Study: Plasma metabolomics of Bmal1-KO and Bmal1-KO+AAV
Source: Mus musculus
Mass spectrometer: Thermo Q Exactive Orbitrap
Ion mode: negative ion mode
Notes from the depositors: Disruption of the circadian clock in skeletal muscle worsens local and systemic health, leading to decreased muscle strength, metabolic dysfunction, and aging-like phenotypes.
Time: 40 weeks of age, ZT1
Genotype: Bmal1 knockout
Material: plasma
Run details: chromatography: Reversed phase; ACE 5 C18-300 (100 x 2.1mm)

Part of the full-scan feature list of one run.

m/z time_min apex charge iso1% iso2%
854.368 0.72 2.3e5 - - -
688.526 0.72 2.1e5 - - -
582.598 0.72 2.0e5 - - -
672.550 0.72 2.0e5 - - -
550.643 0.72 1.9e5 - - -
878.374 0.72 1.8e5 - - -
532.627 0.72 1.7e5 - - -
506.623 0.72 1.7e5 - - -
178.978 0.72 1.6e5 - - -
656.575 0.72 1.6e5 - - -
844.427 0.72 1.6e5 - - -
640.598 0.72 1.4e5 - - -
728.514 0.72 1.4e5 - - -
652.581 0.72 1.4e5 - - -
416.711 0.72 1.2e5 - - -
558.632 0.72 1.2e5 - - -
298.797 0.72 8.3e5 - - -
586.592 0.72 7.9e5 - - -
528.634 0.72 5.9e5 - - -
496.679 0.72 5.6e5 - - -
526.637 0.72 5.2e5 - - -
274.792 0.72 5.1e5 - - -
610.598 0.72 5.0e5 - - -
356.756 0.72 5.0e5 - - -
546.605 0.72 4.2e5 - - -
572.613 0.72 3.8e5 - - -
644.549 0.72 3.3e5 - - -
852.376 0.72 3.3e5 - - -
450.706 0.72 3.1e5 - - -
662.524 0.72 2.9e5 - - -
836.403 0.72 2.6e5 - - -
646.547 0.72 2.5e5 - - -
556.635 0.72 2.4e5 - - -
474.670 0.72 2.4e5 - - -
704.502 0.72 2.4e5 - - -
548.602 0.72 2.3e5 - - -
838.395 0.72 2.2e5 - - -
540.614 0.72 2.1e5 - - -
862.399 0.72 2.0e5 - - -
614.546 0.72 1.8e5 - - -
658.527 0.72 1.8e5 - - -
668.556 0.72 1.5e5 - - -
664.518 0.72 1.5e5 - - -
279.833 0.72 1.2e5 - - -
214.836 0.72 9.1e5 - - -
596.532 0.72 6.9e5 - - -
230.810 0.72 6.5e5 - - -
408.723 0.72 5.4e5 - - -
616.544 0.72 4.8e5 - - -
512.656 0.72 4.3e5 - - -
552.640 0.72 4.2e5 - - -
414.714 0.72 3.9e5 - - -
626.573 0.72 3.7e5 - - -
530.631 0.72 3.6e5 - - -
392.749 0.72 3.4e5 - - -
598.573 0.72 2.6e5 - - -
490.643 0.72 2.5e5 - - -
850.374 0.72 2.5e5 - - -
564.581 0.72 2.4e5 - - -
246.784 0.72 2.4e5 - - -
736.455 0.72 2.2e5 - - -
734.458 0.72 2.1e5 - - -
114.894 0.72 1.9e5 - - -
702.508 0.72 1.9e5 - - -
846.426 0.72 1.8e5 - - -
902.297 0.72 1.4e5 - - -
542.656 0.72 1.4e5 - - -
762.461 0.72 1.3e5 - - -
604.564 0.72 7.5e5 - - -
488.647 0.72 6.7e5 - - -
472.673 0.72 6.6e5 - - -
620.539 0.72 6.1e5 - - -
612.506 0.72 5.8e5 - - -
482.656 0.72 5.0e5 - - -
558.590 0.72 4.8e5 - - -
504.624 0.72 4.5e5 - - -
626.485 0.72 4.3e5 - - -
424.697 0.72 4.0e5 - - -
868.347 0.72 3.9e5 - - -
430.688 0.72 3.8e5 - - -
568.618 0.72 3.7e5 - - -
314.772 0.72 3.4e5 - - -
676.500 0.72 3.3e5 - - -
496.590 0.72 3.1e5 - - -
372.730 0.72 2.8e5 - - -
514.654 0.72 2.8e5 - - -
870.347 0.72 2.7e5 - - -
622.536 0.72 2.6e5 - - -
686.531 0.72 2.6e5 - - -
524.639 0.72 2.1e5 - - -
752.429 0.72 2.0e5 - - -
866.347 0.72 1.8e5 - - -
886.320 0.72 1.8e5 - - -
556.591 0.72 1.8e5 - - -
240.839 0.72 1.7e5 - - -
616.590 0.72 1.6e5 - - -
146.983 0.72 1.4e5 - - -
608.557 0.72 1.4e5 - - -
640.460 0.72 1.4e5 - - -
432.685 0.72 1.3e5 - - -
